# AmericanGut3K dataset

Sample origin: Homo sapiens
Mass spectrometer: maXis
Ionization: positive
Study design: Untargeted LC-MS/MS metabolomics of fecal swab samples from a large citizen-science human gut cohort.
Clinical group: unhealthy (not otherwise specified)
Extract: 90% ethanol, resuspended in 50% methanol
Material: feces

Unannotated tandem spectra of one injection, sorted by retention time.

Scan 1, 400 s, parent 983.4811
983.4875:100 981.5067:19 923.4686:12 981.6384:11 803.4260:11 804.4233:8 683.3860:7 503.3163:7 743.3937:7 921.4774:7 979.4768:6 924.4654:6 623.3541:5 863.4381:5

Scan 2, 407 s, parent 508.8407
255.2304:100 227.2003:60 133.0854:15 507.2904:13 256.2339:11 500.3301:10 89.0577:9 177.1112:8 211.2046:8 228.2040:7 447.2703:6 144.0751:4

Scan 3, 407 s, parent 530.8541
529.2967:100 255.2319:83 133.0855:23 457.2777:21 89.0581:16 256.2367:15 530.8494:8 177.1067:5 522.3340:5 522.8458:4 80.0530:4

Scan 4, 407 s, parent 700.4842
227.2000:100 700.4888:77 87.0436:19 697.3811:19 228.2058:16 698.3785:12 133.0843:10 155.0976:9 697.4498:9 89.0609:8 221.1408:6 517.3231:6 637.3544:5 523.2936:4

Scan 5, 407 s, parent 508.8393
255.2311:100 227.2010:86 507.2918:16 256.2355:16 133.0849:14 228.2028:11 89.0589:10 500.3269:4

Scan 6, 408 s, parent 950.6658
255.2318:100 950.6649:39 256.2363:22 133.0853:11 89.0585:6 177.1095:5

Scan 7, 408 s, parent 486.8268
255.2318:100 485.2724:40 256.2343:19 133.0873:15 89.0591:13 177.1108:9 413.2529:7 413.2987:5 211.2064:4 478.3158:4

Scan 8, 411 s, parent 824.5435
824.5444:100 255.2316:4 256.2343:3 595.3329:3 820.5876:2 821.5933:1

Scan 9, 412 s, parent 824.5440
824.5452:100 255.2323:4 256.2361:3 820.5897:3 595.3280:2 257.2386:1

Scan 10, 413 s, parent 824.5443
824.5460:100 255.2318:4 256.2351:4 595.3307:3 820.5939:2 257.2404:2

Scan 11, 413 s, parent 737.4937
735.4879:100 737.4938:10

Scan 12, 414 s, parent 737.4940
735.4874:100 737.4945:11

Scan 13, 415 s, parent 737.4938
735.4875:100 737.4941:11

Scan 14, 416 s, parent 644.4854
255.2316:100 642.4799:37 256.2350:19 625.4532:11 133.0853:5

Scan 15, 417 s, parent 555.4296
255.2312:100 256.2350:19 537.4004:14 555.4290:7 538.4023:5

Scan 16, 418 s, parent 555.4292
255.2315:100 256.2349:19 537.4001:15 555.4297:5 538.4032:5

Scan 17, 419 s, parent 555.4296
255.2315:100 256.2348:16 537.3989:15 555.4303:6 538.4043:5

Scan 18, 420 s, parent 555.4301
255.2315:100 256.2346:18 537.3989:15 555.4302:7 538.4036:5

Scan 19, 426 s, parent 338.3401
95.0843:100 88.0460:59 100.0749:59 168.0668:58 99.0806:54 131.0859:53 97.0658:51 335.8084:44 156.1348:42 303.2960:42 83.0857:41 165.1614:41 268.3137:41 321.3080:41

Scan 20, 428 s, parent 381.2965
86.1022:100 256.2340:100 119.0863:95 149.1317:78 272.1189:71 322.2123:71 165.0891:68 379.3388:61 111.0770:59 359.3334:59 205.0139:51 245.1847:49 289.2633:49 155.1002:46

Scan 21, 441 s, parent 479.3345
479.3330:100 283.2610:31 269.2485:11 177.1136:8 89.0576:4 135.0934:4 150.1285:4 265.1453:3 221.1393:3 178.1140:2 463.3683:2 309.2800:2 163.1465:2 93.0675:2

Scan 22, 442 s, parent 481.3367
283.2625:100 479.3311:74 89.0592:24 284.2652:24 133.0852:18 177.1081:10 285.2701:7 80.0548:6 178.1162:5 239.2362:4 269.2477:4 87.0438:4

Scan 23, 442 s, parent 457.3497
457.3484:100 307.2626:14 283.2624:14 124.0804:4 284.2650:3 177.1145:3 109.1051:2 213.9411:2 365.2161:2 133.0852:2 246.2314:2 81.0713:2 121.0645:2 325.2763:2

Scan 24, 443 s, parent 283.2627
252.1246:100 105.0411:56 149.1295:56 82.0607:54 221.1535:54 211.1903:52 81.0705:50 85.0246:50 133.0851:50 161.0769:50 171.1249:50 222.1035:50 232.1212:34

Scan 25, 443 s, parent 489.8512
283.2633:100 171.1369:16 133.0853:15 284.2646:13 89.0596:10 255.2277:7 488.3021:6 177.1086:6 155.0988:5 103.0385:5 166.0910:5 143.1088:4

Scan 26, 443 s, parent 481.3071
481.3056:100 283.2621:81 133.0847:21 479.3318:18 284.2679:16 89.0592:15 177.1109:10 239.2332:4

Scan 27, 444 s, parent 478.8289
283.2639:100 89.0596:15 284.2687:15 177.1151:11 133.0844:6 87.0456:4

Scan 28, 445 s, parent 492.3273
283.2630:100 284.2648:17 255.2293:14 239.2353:8 89.0586:7 177.1128:7 133.0850:5 172.1369:4 171.1348:4

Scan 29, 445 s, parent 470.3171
283.2631:100 470.3161:19 284.2663:17 133.0856:9 239.2375:9 89.0577:7 166.0922:6

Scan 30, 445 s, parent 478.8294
283.2621:100 284.2653:37 255.2335:36 89.0585:22 133.0866:9 221.1372:8 239.2352:8 256.2388:7 177.1117:6 240.2366:5 333.1937:4

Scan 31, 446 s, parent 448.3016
283.2638:100 171.1402:43 284.2659:40 98.9826:20 89.0578:18 133.0852:17 281.1513:15 239.2347:15 255.2309:12 95.0827:11 183.1687:10 333.1941:10 177.1131:9 188.1025:6

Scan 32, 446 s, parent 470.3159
283.2634:100 284.2668:23 239.2385:16 470.3187:11 89.0594:9 210.1117:5 254.1560:5 322.3039:5 285.2826:5 467.3112:4

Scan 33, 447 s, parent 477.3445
255.2310:100 283.2594:24 256.2297:16 284.2630:7 227.2110:6 157.1196:6 166.0905:6 309.2784:5 194.1576:5 80.0539:5 107.0853:5 199.1693:5 447.2852:5 100.0826:5

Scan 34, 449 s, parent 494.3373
255.2332:100 309.2733:86 133.0854:49 256.2386:44 177.1147:38 89.0580:25 310.2789:18 283.2578:15 363.2242:10 178.1133:10 98.9839:9 232.0725:8 336.2322:8 227.2010:8

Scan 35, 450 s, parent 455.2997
455.2958:100 453.3201:10 203.1744:8 307.2625:8 382.1446:8 189.1249:7 225.1599:6 395.7307:6 333.2848:6 166.0858:6 438.3472:5 106.0704:5 139.1154:5 437.3432:5

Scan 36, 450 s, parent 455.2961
455.2947:100 89.0602:12 453.3225:10 283.2671:10 266.0518:8 189.1247:8 309.2733:8 439.3703:8 107.0861:7 165.0904:7 440.2636:7 121.1020:7 276.2751:7 287.2644:6

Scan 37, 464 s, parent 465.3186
465.3232:100 405.2929:22 297.2762:16 346.2773:11 345.2703:10 351.6687:8 463.3036:8 89.0597:8 166.0939:7 450.1683:7 135.1181:7 300.7279:7 163.1587:7 253.2521:7

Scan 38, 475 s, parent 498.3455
311.2947:100 495.3217:37 498.3472:32 312.2975:31 133.0856:19 89.0584:17 495.8202:14 177.1124:14 496.3282:10 267.2686:5 87.0428:4 134.0898:4

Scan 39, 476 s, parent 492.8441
311.2944:100 89.0593:18 312.2976:16 133.0831:16 171.1355:8 177.1109:8 297.2791:7 199.1680:7 227.1997:7 221.1363:5 95.0837:4

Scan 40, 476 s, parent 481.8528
311.2939:100 312.2987:31 463.3994:9 171.1408:7 227.2011:7 87.0458:5 133.0840:5 480.3002:5 89.0591:5 267.2626:5 311.2338:5 188.1062:4 102.0699:4 155.1291:4

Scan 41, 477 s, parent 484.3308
311.2932:100 312.2985:36 89.0587:12 133.0840:11 166.0880:6 481.3500:6 267.2705:5 188.1036:5 177.1144:4

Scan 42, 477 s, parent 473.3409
311.2946:100 89.0588:31 133.0855:25 312.3000:19 177.1113:12 227.2004:11 199.1673:9 221.1373:6 171.1358:4 471.3304:4 143.1071:4

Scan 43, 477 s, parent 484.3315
311.2923:100 312.2949:26 267.2674:9 188.1010:6 89.0576:6 482.3513:5 133.0826:5 254.1369:5 351.2001:4

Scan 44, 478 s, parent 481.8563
311.2936:100 463.3961:17 133.0833:15 312.2943:7 144.0744:6 89.0591:6 377.2186:5 361.3131:5 177.1126:5 267.2657:5 480.3254:4 464.3939:4

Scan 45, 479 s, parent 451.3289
311.2926:100 133.0853:28 89.0602:20 312.2977:16 227.1994:15 177.1132:14 171.1394:12 311.2521:6 131.0712:6 134.0880:5 239.1479:4

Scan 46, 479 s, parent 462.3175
311.2930:100 312.2993:35 133.0838:24 267.2655:18 144.0784:13 283.2575:10 449.9943:8 227.2003:8 85.1003:7 153.1522:7 239.1429:6 276.1497:6 343.3324:6 155.1737:6

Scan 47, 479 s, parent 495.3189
311.2940:100 495.3217:81 312.2969:28 89.0606:23 133.0856:17 221.1341:12 177.1112:10 492.3157:5

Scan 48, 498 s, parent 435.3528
98.9834:100 311.2918:82 433.3067:19 312.3032:14 116.9958:10 417.3687:8 267.1650:7 284.2692:7 117.0909:7 268.0981:7 213.0037:6 313.2984:6 314.3065:5 117.9992:5

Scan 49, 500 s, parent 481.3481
481.3516:100 283.2560:21 131.0852:13 123.0344:12 381.3293:10 109.0997:10 221.1810:9 90.0614:8 147.1147:8 339.2694:8 284.2666:7 227.1983:7 346.2619:7 304.3057:7

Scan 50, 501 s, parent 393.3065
163.1468:100 281.1194:70 119.0846:68 343.3387:68 355.2998:62 391.2963:58 229.1634:56 345.2366:48 375.3321:48 233.1302:46 199.1472:42 281.1629:42 189.1581:40 225.1742:40

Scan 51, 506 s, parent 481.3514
481.3529:100 479.4427:9 137.0551:9 199.1693:8 228.2135:6 163.1071:6 339.2871:6 461.3994:5 195.0123:5 115.1132:4 209.1510:4 400.2567:4 157.1032:4 331.2505:4

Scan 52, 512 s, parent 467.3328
467.3336:100 409.3644:3 170.1861:2 227.2075:2 95.0787:2 121.0712:2 228.1017:2 137.1315:1 127.0796:1 133.0874:1 402.7909:1 406.3755:1 408.1781:1 283.1501:1

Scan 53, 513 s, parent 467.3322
467.3343:100 195.1206:6 465.3520:5 447.3985:5 409.4734:3 395.3895:3 123.1166:3 263.2725:3 122.0925:3 448.4152:2 449.4272:2 151.1536:2 227.2048:2 239.1462:2

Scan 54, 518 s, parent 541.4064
541.4058:100 227.2057:13 538.3982:7 282.2768:6 538.5317:5 228.2054:5 300.3180:4 511.3910:4 200.1218:4 283.2884:4 522.4976:3 361.3007:3 105.0412:3 299.3018:3

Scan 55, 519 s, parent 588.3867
227.2004:100 588.3862:51 585.4262:24 586.4126:18 228.2044:18 117.0881:14 586.0464:14 255.2301:12 585.8995:12 283.2615:8 311.2983:8 115.1104:8 183.1725:7 558.0192:7

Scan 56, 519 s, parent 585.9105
227.1994:100 585.9060:32 199.1733:19 525.3967:10 583.4460:9 345.3604:9 405.3705:8 228.2045:7 309.2709:7 219.2093:7 525.4362:7 109.0950:6 284.2635:6 582.9168:6

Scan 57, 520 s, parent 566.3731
227.2007:100 566.3746:62 309.2728:17 282.2790:14 199.1317:13 199.1687:13 228.2005:13 311.3063:9 175.1303:8 310.3080:8 327.3326:7 233.1710:7 117.0534:6 283.2793:6

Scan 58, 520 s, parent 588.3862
588.3881:100 227.1986:77 117.0896:32 585.9109:20 173.1512:19 586.0472:19 345.3555:15 175.1299:15 585.4438:15 558.0102:14 115.0733:13 255.2333:12 95.0829:12 586.4054:12

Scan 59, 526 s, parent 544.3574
544.3589:100 542.4104:23 81.0683:12 185.1365:12 227.2088:12 541.3335:10 177.1128:9 313.2941:8 311.2953:8 516.8442:8 501.2928:8 171.1071:7 81.0295:7 527.5330:7

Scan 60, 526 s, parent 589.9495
199.1690:100 227.1998:90 255.2315:73 171.1363:47 117.0914:24 175.1308:16 256.2326:10 228.2065:9 200.1734:5 310.3084:5 172.1438:5 173.1512:5 233.1738:5 291.2157:4

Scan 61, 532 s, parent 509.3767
509.3772:100 311.2926:20 400.9483:12 227.2027:12 139.1565:11 171.1351:10 429.2896:10 142.0253:9 241.2154:9 127.1446:8 266.1606:8 257.2198:7 146.9738:7 255.2304:6

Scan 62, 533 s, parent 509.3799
509.3822:100 227.2041:10 185.0398:9 360.1611:9 89.0593:8 183.1024:8 507.3577:7 111.1124:7 221.1396:7 250.2511:7 312.2963:6 421.2166:6 247.2087:6 311.2758:6

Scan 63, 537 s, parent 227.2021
227.2021:100 173.1358:5

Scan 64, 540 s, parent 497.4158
98.9854:100 495.3939:37 494.5627:23 457.3419:16 495.5648:14 435.3664:12 264.2668:12 267.1726:12 171.0831:11 174.1419:11 96.0891:11 81.0668:10 459.3567:10 479.4665:10

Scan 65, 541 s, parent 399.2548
299.1602:100 199.0714:80 83.0829:14 101.0969:9 397.3513:8 243.0994:7 124.9972:7 101.0388:7 103.0414:6 389.1234:6 102.0950:6 139.1310:6 329.2837:6 353.2287:5

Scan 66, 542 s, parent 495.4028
98.9839:100 495.4049:40 267.1697:14 435.3552:13 480.3900:11 493.2295:10 355.2075:9 101.0953:9 87.0411:8 137.0157:7 335.2089:7 175.1376:7 254.1398:7 436.3710:6

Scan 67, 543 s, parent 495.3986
98.9845:100 435.3574:30 495.4013:23 479.4729:14 436.3513:14 478.4626:13 493.5527:12 267.1694:11 256.2472:11 475.8451:10 493.4180:10 109.0964:10 229.0522:10 369.2789:10

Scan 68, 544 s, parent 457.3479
457.3415:100 277.3031:13 98.9850:9 173.1318:8 182.1505:8 447.2945:7 133.0861:6 227.0889:6 454.4301:5 355.1966:5

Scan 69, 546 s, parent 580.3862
580.3880:100 227.1966:28 578.4078:22 255.2317:19 246.9243:11 175.1363:10 117.0898:10 296.2601:10 324.2864:9 565.7076:9 81.0299:8 299.2600:8 282.2845:8 234.1763:8

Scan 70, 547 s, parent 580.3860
580.3932:100 227.2019:58 255.2266:37 283.2638:16 324.2836:16 215.1420:15 81.0315:15 175.1325:9 282.2800:9 117.0857:9 463.6548:9 409.2515:9 323.2172:8 186.1245:8

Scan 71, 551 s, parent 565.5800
282.2798:100 310.3095:73 311.3127:18 299.3047:16 283.2810:14 281.2934:13 327.3381:12 117.0902:11 328.3393:7 309.3271:7 300.3091:4

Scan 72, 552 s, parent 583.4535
583.4537:100 581.4347:52 580.3856:5 558.0126:4 97.1012:4 580.8728:4 283.2705:4 175.1440:3 186.1234:3 215.1438:3 399.2577:3 503.3086:3 173.1253:2 383.7277:2

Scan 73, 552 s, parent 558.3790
227.2002:100 558.3795:72 124.0886:43 367.3542:38 117.0880:29 87.0425:21 255.2305:17 163.1461:13 227.1324:13 125.0921:13 252.2646:13 555.4224:11 255.1571:11 417.2187:11

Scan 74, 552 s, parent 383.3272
383.3289:100 247.2372:19 161.0929:10 343.8906:10 109.1027:9 97.1019:9 123.1167:7 381.3181:7 213.1598:7 271.2028:7 262.1899:6 95.0843:6 198.1828:6 237.2285:6

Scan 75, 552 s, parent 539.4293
539.4305:100 282.2798:23 524.5006:20 270.2803:18 522.4956:12 536.8508:9 537.3624:8 254.2448:8 281.2963:8 283.2713:7 536.3621:7 151.1134:7 271.2761:6 284.2906:6

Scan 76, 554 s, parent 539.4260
539.4279:100 282.2776:23 524.5052:23 537.5305:17 281.2848:13 299.3021:13 270.2848:10 283.2832:9 522.4921:9 252.2684:8 537.2458:7 88.0385:6 185.1014:6 87.0422:6

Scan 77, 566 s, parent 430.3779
165.0921:100 430.3778:79 191.1078:42 149.0964:37 167.0696:36 205.1210:33 166.0924:29 219.1402:27 303.2368:21 187.1088:20 121.1043:19 171.1386:18 153.0922:18 190.1253:17

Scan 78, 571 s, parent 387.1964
385.3465:100 97.0640:25 109.0646:19 367.3366:5

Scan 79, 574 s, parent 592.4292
590.5092:100 310.3120:83 283.2629:70 589.3763:70 590.4223:50 227.2042:48 589.5164:45 590.3809:42 589.4571:41 351.7495:35 296.1368:34 255.2299:33 121.0656:32 469.3267:32

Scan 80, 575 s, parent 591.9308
227.2016:100 589.3623:81 555.4675:36 91.0572:33 332.9982:29 171.1095:28 153.1618:26 267.0084:26 109.0976:25 95.0849:24 534.1221:24 173.0677:23 409.1035:23 111.1115:22

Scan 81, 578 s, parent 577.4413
577.4402:100 575.3925:34 575.4745:28 574.3547:15 175.1423:13 227.2085:12 439.2587:12 177.1071:11 121.0634:11 236.0584:9 376.4000:9 457.3993:9 379.1166:8 182.1131:7

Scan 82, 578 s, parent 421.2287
419.3107:100 373.3701:90 146.9821:79 293.1897:73 221.0512:63 349.2794:63 343.2536:58 203.0417:48 323.1512:48 385.1749:48 227.2027:42 322.0962:42 349.3275:42 231.1505:40

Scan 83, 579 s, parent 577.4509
575.3887:100 517.4185:54 575.4713:30 173.1441:22 133.0745:21 459.4080:21 240.9812:20 470.3240:20 177.1028:19 359.3664:19 562.5048:19 574.4785:16 268.2833:15 295.0344:15

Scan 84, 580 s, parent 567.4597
552.5347:100 284.2953:56 534.5238:48 567.4590:41 298.3064:30 266.2827:26 553.5352:25 310.3080:21 535.5330:20 565.5754:12 254.2846:12 311.3024:10 281.2956:10 280.3024:9

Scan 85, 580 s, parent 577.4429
577.4382:100 517.4153:22 574.3777:22 575.4175:21 375.1963:14 528.3577:13 519.4333:13 117.0901:9 310.3238:9 240.9785:9 283.2757:9 351.1959:8 575.1404:8 81.0715:8

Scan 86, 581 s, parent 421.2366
421.2311:100 146.9799:37 321.1423:19 203.0466:15 197.1372:11 212.1490:8 373.1808:8 376.1046:8 109.0997:7 195.1079:7 347.1583:7 378.3276:7 141.0862:6 221.0534:5

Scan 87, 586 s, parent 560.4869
227.1990:100 255.2338:69 124.0892:22 228.2033:18 199.1706:17 256.2353:15 299.3069:14 558.4885:12 543.4676:10 267.1690:9 517.3460:9 199.0386:9 311.2852:9 283.2701:8

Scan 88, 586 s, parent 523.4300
523.4319:100 508.5035:24 275.2095:12 405.2237:11 129.0551:9 337.1357:7 521.4283:7 133.0885:7 196.0857:7 386.2727:7 256.2638:6 520.5175:6 149.1010:6 479.2953:6

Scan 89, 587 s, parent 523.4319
523.4331:100 133.0855:18 124.0847:16 115.0768:16 87.0574:12 243.1240:12 316.2966:11 509.4136:11 521.3455:11 303.3059:10 264.2690:8 509.5098:8 521.4150:8 319.0769:8

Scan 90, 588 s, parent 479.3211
479.3225:100 98.9839:53 435.3584:16 267.1762:11 456.3210:7 95.0810:6 163.0620:6 161.0685:6 436.3703:5 201.0897:5 406.3322:5 231.2102:5 312.1318:4 100.9869:4

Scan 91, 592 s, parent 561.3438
559.3819:100 561.3431:38 357.1899:9 310.3091:8 336.2695:8 559.5195:7 255.2265:7 516.3297:6 296.9832:5 457.2867:5 406.2764:5 415.2420:5 124.0831:5 393.2899:5
